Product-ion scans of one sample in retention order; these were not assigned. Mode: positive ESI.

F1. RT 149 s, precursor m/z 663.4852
strong: [603.465	321.209]
weak: [381.233	604.478	645.423]

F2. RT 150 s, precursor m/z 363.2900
strong: [322.213	363.290	251.043]
weak: [321.211	328.260	149.022	280.173	346.260	59.060	303.141]

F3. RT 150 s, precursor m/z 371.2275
strong: [371.224]
weak: [310.315	59.062	311.253	354.339	353.299	241.170	336.309	268.257	312.296]

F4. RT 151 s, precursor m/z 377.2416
strong: [377.241	336.185]
weak: [336.290	256.964	334.174	123.115	261.042	217.048	149.018	340.773]

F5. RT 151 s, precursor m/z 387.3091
strong: [327.226	387.310]
weak: [313.272	327.082	173.129	326.342	215.139	369.315	338.282	301.138]

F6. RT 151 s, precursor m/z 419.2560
strong: [353.264	149.021	384.330	336.189	321.196	346.267	370.304	59.061	402.304	359.289]

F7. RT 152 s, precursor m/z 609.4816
strong: [327.225	609.476]
weak: [314.152	573.248	205.084	313.132	331.352	330.338	326.185	549.187]

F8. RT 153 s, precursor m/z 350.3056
strong: [350.307	315.282	333.293]
weak: [241.245	151.098	314.274	333.256	313.284	239.228	315.151]

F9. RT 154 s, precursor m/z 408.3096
strong: [149.022	391.284	391.343	250.180	195.124	251.048	221.173]
weak: [167.034	391.208	266.173]

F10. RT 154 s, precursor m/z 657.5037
strong: [327.225	657.509]
weak: [583.464	640.321	640.465	379.245	353.265	599.362	584.255	378.240]

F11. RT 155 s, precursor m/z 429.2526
strong: [429.252	295.194]
weak: [369.230	412.168	351.215	412.359	59.062]

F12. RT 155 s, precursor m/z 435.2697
strong: [353.268]
weak: [104.992	417.338	400.336	377.125	418.335	382.319	375.304	361.223	354.323]

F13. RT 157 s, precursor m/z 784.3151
strong: [767.291]
weak: [784.318	649.212	689.246	309.280	767.561	571.165	454.295	724.473	599.522]

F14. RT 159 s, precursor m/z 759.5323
strong: [759.522	429.252	699.506]
weak: [295.198	369.232	403.287	625.479	387.238	625.447	741.419]

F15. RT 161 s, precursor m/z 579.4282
strong: [301.141]
weak: [579.427	570.912]

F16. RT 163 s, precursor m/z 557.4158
strong: [557.419]
weak: [548.902	372.234	549.406	133.086	371.229	177.110	540.403	89.060	279.093]

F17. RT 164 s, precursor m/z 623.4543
strong: [623.451]
weak: [482.360	614.953	563.224	327.076	328.079	469.227	605.449	615.433	133.086]

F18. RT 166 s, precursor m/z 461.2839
strong: [379.281	461.282]
weak: [104.992	401.265	327.227	420.308	426.334]

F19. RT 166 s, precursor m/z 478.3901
strong: [437.303	88.112	461.279	443.333]
weak: [167.992	397.288	461.380	460.254	405.359	403.206]

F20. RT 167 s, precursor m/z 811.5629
strong: [811.558	455.269	321.210]
weak: [395.246	751.540	659.488	677.495	377.237	719.499	379.282]

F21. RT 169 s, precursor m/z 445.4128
strong: [445.409]
weak: [385.296	379.278	371.224	59.064	363.312	428.364	396.328	181.123	88.111]

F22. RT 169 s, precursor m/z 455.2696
strong: [321.210	455.268]
weak: [395.246	438.354]

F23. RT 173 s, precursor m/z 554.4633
strong: [554.463	371.103	355.069	537.438]
weak: [281.052	223.064	266.998	207.033	537.160	133.085]

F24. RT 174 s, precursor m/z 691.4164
strong: [413.268	335.127	301.141	413.322]
weak: [576.506	379.292	321.207	656.468	379.275	363.300]

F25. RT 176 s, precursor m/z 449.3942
strong: [59.062	449.397]
weak: [376.317	363.314	432.317	171.148	414.320	414.356	391.301	88.113]

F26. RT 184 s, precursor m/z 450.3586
strong: [433.331	450.353	341.284]
weak: [415.317	59.063	432.291	323.276	133.101	131.084	161.131]

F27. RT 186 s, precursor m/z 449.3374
strong: [449.339	367.281	59.063]
weak: [389.264	315.228	104.994	171.149	405.257	307.255	431.268]

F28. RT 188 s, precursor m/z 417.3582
strong: [399.329	400.347	381.303]
weak: [382.342	353.321	336.330	354.331	167.088	363.300	59.062]

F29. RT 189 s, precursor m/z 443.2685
strong: [323.226	443.268	309.209	425.374	383.249]
weak: [256.261	123.117	324.231	322.311	378.373]

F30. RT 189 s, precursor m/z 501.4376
strong: [501.435	323.223]
weak: [59.062	309.205	383.242	381.282	441.211	381.193	443.275	466.372]

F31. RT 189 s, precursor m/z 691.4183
strong: [413.266	691.425	301.139	631.484]
weak: [576.501	630.487	650.449	656.493	638.446	674.501]

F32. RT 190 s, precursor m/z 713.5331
strong: [368.285	367.280	369.288]
weak: [653.541	426.328	653.571	678.576	696.499	429.283]

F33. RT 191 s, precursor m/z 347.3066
strong: [329.297]
weak: [255.260	312.235	59.064	273.275	254.252	96.091	85.106	330.227	69.047]

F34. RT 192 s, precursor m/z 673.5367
strong: [329.243	673.533]
weak: [367.282	613.502	389.262	638.465	400.238	228.129]

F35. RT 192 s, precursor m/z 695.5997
strong: [351.308	695.601]
weak: [580.537	350.304	635.408]

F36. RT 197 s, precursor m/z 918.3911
strong: [901.363]
weak: [918.390	807.321	783.286	767.286	689.245	823.315]

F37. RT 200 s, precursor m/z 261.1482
strong: [98.976	99.980	160.002	201.060	141.004]
weak: [159.031	158.997	139.998	140.006	226.159]

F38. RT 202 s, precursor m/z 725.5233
strong: [725.519	335.122	413.267]
weak: [717.007	665.543	177.106	717.505	667.527	385.362	133.084]

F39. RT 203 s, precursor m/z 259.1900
strong: [158.013	98.975	242.182]
weak: [199.043	158.086	242.116	97.992	242.135	59.065	133.084]

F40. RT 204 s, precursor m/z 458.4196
strong: [458.422	88.113]
weak: [398.295	441.321	391.322	423.377	441.400	423.344	315.185	409.325]

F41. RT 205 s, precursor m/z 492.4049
strong: [102.128	492.402	475.299	419.241]
weak: [363.172	457.330	307.105	251.045	251.067	149.021]

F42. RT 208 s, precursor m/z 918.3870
strong: [901.361	918.393]
weak: [807.323	767.290	689.245	783.286	649.219	823.312]

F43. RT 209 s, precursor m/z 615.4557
strong: [615.455]
weak: [606.942	133.086	607.448	177.111	89.061	221.136	480.798	607.428	341.339]

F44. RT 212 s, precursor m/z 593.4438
strong: [593.441]
weak: [584.928	585.431	133.085	177.112	89.060	221.137	341.342	458.789	385.366]

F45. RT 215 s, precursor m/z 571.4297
strong: [571.425	562.915]
weak: [563.420	133.085	177.113	89.060	413.263	436.771	221.138	428.267]

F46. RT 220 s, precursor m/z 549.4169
strong: [549.414	540.902]
weak: [489.254	317.104	133.086	541.405	89.060	177.112	221.138	547.338]

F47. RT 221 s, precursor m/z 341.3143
strong: [301.144	229.041	285.285	165.072]
weak: [152.058	95.089	55.058	57.037	299.256	67.059]

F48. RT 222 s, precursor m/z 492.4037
strong: [102.128	492.404	475.298]
weak: [363.172	419.240	307.112	251.048	391.288	101.107	60.083]

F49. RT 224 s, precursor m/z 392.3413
strong: [149.023	150.026]
weak: [167.034	280.162	168.037	279.159	71.087	113.133	57.072	121.028]

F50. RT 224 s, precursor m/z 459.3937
strong: [459.387	301.140	59.062	69.047]
weak: [442.336	88.116	399.302	301.159	398.287	202.172]

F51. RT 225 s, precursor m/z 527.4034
strong: [527.401	518.903]
weak: [510.386	510.432	519.388	133.084	384.235	509.374	199.131	342.325]

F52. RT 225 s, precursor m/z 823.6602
strong: [423.325	823.660]
weak: [433.368	545.404	805.493	421.981	545.453	433.326]

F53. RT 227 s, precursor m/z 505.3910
strong: [505.389	496.878]
weak: [432.380	470.353	133.088	392.295	221.142	432.367	497.370	362.219]

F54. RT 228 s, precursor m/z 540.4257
strong: [540.430	523.400	253.107	191.107]
weak: [165.092	235.094	271.119	211.097	523.305	505.394]

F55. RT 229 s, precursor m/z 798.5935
strong: [391.284]
weak: [149.022	279.160	780.521	167.033	408.310	261.148	639.498	113.132	413.271]

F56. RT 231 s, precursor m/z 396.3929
strong: [396.395	59.063	379.363	295.196	354.216	379.259]
weak: [379.322	118.127	379.225	309.175]

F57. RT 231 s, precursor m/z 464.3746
strong: [464.374	74.098]
weak: [447.331	446.391	423.318	149.021	171.140	423.333	343.009	431.097]

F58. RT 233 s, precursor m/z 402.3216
strong: [385.325	367.324	385.297	335.293	301.138	353.307	385.209	384.342]
weak: [340.361	384.042]

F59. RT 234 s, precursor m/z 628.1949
strong: [371.101	355.071	628.195	445.120]
weak: [223.064	267.000	341.016	429.090	281.053	453.363]

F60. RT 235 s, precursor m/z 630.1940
strong: [630.192	373.101	357.065	371.100	355.068	356.075]
weak: [372.100	431.082	223.063	447.133]

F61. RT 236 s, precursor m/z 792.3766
strong: [775.350]
weak: [792.378	697.310	657.277	607.554	774.488	579.216]

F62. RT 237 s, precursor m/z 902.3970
strong: [885.368]
weak: [886.370	767.290	902.395	807.322	689.243	649.212	887.328	729.276	882.542]

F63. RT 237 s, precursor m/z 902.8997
strong: [886.372	885.369]
weak: [768.295	808.326	767.291	887.373	807.325	902.900	690.249	689.245]

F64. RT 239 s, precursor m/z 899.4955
strong: [891.380	892.372	891.427]
weak: [890.371	892.346	639.496	886.369	839.509	885.413	821.517]

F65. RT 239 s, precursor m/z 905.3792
strong: [888.377]
weak: [886.369	885.369	887.374	770.301	810.330	769.296	809.322	691.242	768.286]

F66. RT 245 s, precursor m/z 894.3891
strong: [886.371	885.370	894.385]
weak: [887.377	504.462	503.454	767.294	768.294	807.320	808.331]

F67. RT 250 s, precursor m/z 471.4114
strong: [413.267	453.410	471.410	351.254]
weak: [284.293	454.241	123.117	350.345	406.414	422.374]

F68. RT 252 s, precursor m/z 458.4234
strong: [458.419	88.113	398.294]
weak: [441.324	441.389	423.369	405.374	315.180	391.359	409.325]

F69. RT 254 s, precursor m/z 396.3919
strong: [396.393	59.063]
weak: [295.197	379.222	379.309	361.335	379.370	118.123	347.312	154.028]

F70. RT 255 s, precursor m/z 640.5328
strong: [640.537]
weak: [623.512	623.392	525.477	250.175	133.085	301.143	623.415	177.114	89.060]

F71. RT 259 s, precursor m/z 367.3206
strong: [367.318	88.112]
weak: [89.115	322.309	280.096	349.340	279.158	279.093	149.020	301.148]

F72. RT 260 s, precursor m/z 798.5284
strong: [798.536	391.283]
weak: [780.551	149.022	279.157	184.072	167.032	657.508	639.500	261.146]

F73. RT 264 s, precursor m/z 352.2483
strong: [74.098]
weak: [270.276	279.090	270.287	59.062	293.160	335.301	268.122	143.155	334.227]

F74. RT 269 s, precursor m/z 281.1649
strong: [151.028	150.026	149.022]
weak: [281.165	207.091	206.088	205.084	121.027	122.031	123.032]

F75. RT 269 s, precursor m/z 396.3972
strong: [59.063	396.394]
weak: [338.347	379.357	379.310	295.196	379.251	378.273	118.125	88.109]

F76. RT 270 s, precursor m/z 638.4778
strong: [523.471	301.141]
weak: [603.512	360.333	205.079	365.209	360.313	339.315	444.372	419.387]

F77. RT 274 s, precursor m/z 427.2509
strong: [427.250]
weak: [178.999	247.065	164.985	261.076	410.410	383.176	329.134	180.974	410.386]

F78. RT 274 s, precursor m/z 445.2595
strong: [427.255]
weak: [164.985	247.061	179.001	445.264	428.384	59.060	410.382	428.404	410.361]

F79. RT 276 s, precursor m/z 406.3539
strong: [406.360]
weak: [123.118	371.255	389.310	81.073	149.033	371.270	59.067	323.206	181.009]

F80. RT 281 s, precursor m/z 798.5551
strong: [798.555	391.284]
weak: [780.553	184.072	149.022	279.160	299.259	615.492	167.033	385.272]

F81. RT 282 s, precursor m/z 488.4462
strong: [488.451]
weak: [471.338	471.361	453.359	407.350	453.376	271.202	453.413	271.215	313.278]

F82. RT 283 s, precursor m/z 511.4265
strong: [59.062	494.241	293.199	476.216	494.472	451.257	429.243	69.046	493.420	325.224]

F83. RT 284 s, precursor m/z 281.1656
strong: [151.028	150.026	149.023	281.166]
weak: [207.091	206.089	121.028	205.086	122.032	123.035]

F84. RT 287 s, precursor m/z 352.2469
strong: [74.098]
weak: [270.274	335.289	59.062	279.094	275.105	269.196	167.081	251.122	141.132]

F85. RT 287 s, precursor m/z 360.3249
strong: [360.327	163.076]
weak: [301.141	343.160	105.034	91.053	256.999	88.111	343.308	77.037]

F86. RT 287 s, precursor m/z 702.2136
strong: [702.221	355.071	371.103	445.124	429.091]
weak: [341.020	184.073	281.050	667.180	223.063]

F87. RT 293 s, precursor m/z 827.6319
strong: [827.627]
weak: [768.556	644.561	256.262	184.073	809.597	391.282	392.288	420.316	810.536]

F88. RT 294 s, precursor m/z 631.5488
strong: [631.551]
weak: [558.450	584.454	74.098	468.416	558.479	614.481	596.470	584.484	573.440]

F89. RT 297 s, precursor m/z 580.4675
strong: [301.141	302.145]
weak: [59.063]

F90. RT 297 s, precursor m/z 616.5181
strong: [616.518]
weak: [453.355	581.428	581.474	59.063	425.326	558.455	313.269	599.420	279.165]

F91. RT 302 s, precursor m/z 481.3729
strong: [481.374]
weak: [117.036	446.370	407.339	413.256	464.395	88.114	199.112	446.388	59.063]

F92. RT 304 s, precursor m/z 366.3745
strong: [88.113	366.374	284.295]
weak: [279.092	88.077]

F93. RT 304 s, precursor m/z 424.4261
strong: [239.147	424.430	407.341	59.063]
weak: [407.387	89.060	133.083	389.381	407.317	389.366]

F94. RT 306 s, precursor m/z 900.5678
strong: [623.503]
weak: [900.566	883.514	883.548	783.247	842.631	824.564	339.290	269.233]

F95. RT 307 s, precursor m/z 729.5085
strong: [729.514	339.291	311.258]
weak: [184.074	392.254	711.500	711.531	391.245	185.073	711.479]

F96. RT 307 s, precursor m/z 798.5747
strong: [798.566]
weak: [780.554	391.283	184.073	520.492	149.022	519.479	279.156	167.032	261.148]

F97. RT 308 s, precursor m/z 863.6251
strong: [805.578	863.633]
weak: [386.281	363.285	846.558	385.266	388.290	828.511	674.502	362.293]

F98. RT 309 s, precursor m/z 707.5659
strong: [707.562]
weak: [524.498	648.483	429.232	523.481	500.482	184.074	566.503	690.507	317.124]

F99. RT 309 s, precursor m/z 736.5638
strong: [678.506]
weak: [184.071	551.494	550.500	701.555]

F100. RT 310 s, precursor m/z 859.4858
strong: [859.479	503.184]
weak: [519.480	520.500	520.475	801.564	457.202	367.200	521.496	475.225]

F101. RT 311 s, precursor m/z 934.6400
strong: [934.642]
weak: [749.426	693.361	527.300	637.297	731.419	805.492	471.240	675.358	581.236]

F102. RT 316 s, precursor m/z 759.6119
strong: [701.559]
weak: [184.073	574.491	618.520	683.550	519.494	314.274	741.523	313.277]

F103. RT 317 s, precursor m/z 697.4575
strong: [697.467	475.296	419.238	363.171]
weak: [680.451	679.439	419.356	307.110	582.564	624.394]

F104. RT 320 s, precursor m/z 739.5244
strong: [550.495]
weak: [549.487	722.507	184.074]

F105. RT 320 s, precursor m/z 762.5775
strong: [704.523	762.571]
weak: [184.073	577.510	621.550	603.539	576.507	339.290]

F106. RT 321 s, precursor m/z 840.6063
strong: [339.289	387.290	823.549]
weak: [805.535	651.532	787.526	389.305	337.274]

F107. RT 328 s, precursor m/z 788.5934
strong: [730.540	599.504]
weak: [788.590	184.073	771.520	313.274	603.532]

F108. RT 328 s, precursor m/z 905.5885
strong: [628.528	626.524	627.528	905.592	888.561]
weak: [340.291	625.529	625.506	804.556	888.615]

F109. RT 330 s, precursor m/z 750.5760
strong: [692.523]
weak: [184.072	565.509	339.286	313.273	340.294	314.277	732.532]

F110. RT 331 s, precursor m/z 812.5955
strong: [627.526	754.536]
weak: [626.522	184.072	625.518	794.603	339.290	340.291	534.496	752.516]

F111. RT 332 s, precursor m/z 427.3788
strong: [185.117	427.373	410.404	297.242]
weak: [315.252	139.108	383.177	392.398	121.098	382.419]

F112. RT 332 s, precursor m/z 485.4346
strong: [485.436]
weak: [59.063	436.393	432.419	468.419	468.449	468.372	450.429	468.406	467.286]

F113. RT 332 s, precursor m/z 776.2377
strong: [776.229	718.538	355.072	371.102]
weak: [445.126	184.074	503.108	429.092	341.018	281.051]

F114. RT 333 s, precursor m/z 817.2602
strong: [800.557	313.273	339.288	390.308	340.294	389.306	363.289	314.278	364.295	730.535]

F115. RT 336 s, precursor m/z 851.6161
strong: [851.622]
weak: [793.556	184.069	578.513	552.508	793.487	652.528	578.540	793.577	740.546]

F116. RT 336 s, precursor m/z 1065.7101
strong: [1065.714	1047.704	520.506]
weak: [862.625	844.622	538.528	204.086	528.193	844.646	1047.781]

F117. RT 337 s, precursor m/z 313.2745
strong: [313.275	149.024	91.054]
weak: [205.087	257.252	57.072	65.040	85.105	121.029	239.066]

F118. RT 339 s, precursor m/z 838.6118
strong: [780.556]
weak: [838.608	184.072	653.543]

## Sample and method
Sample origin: Mus musculus
This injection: method: QTOF positive mode; treatment: adipocyte conditioned medium, palmitate + oleate; material: macrophages; genotype: wild type
Title: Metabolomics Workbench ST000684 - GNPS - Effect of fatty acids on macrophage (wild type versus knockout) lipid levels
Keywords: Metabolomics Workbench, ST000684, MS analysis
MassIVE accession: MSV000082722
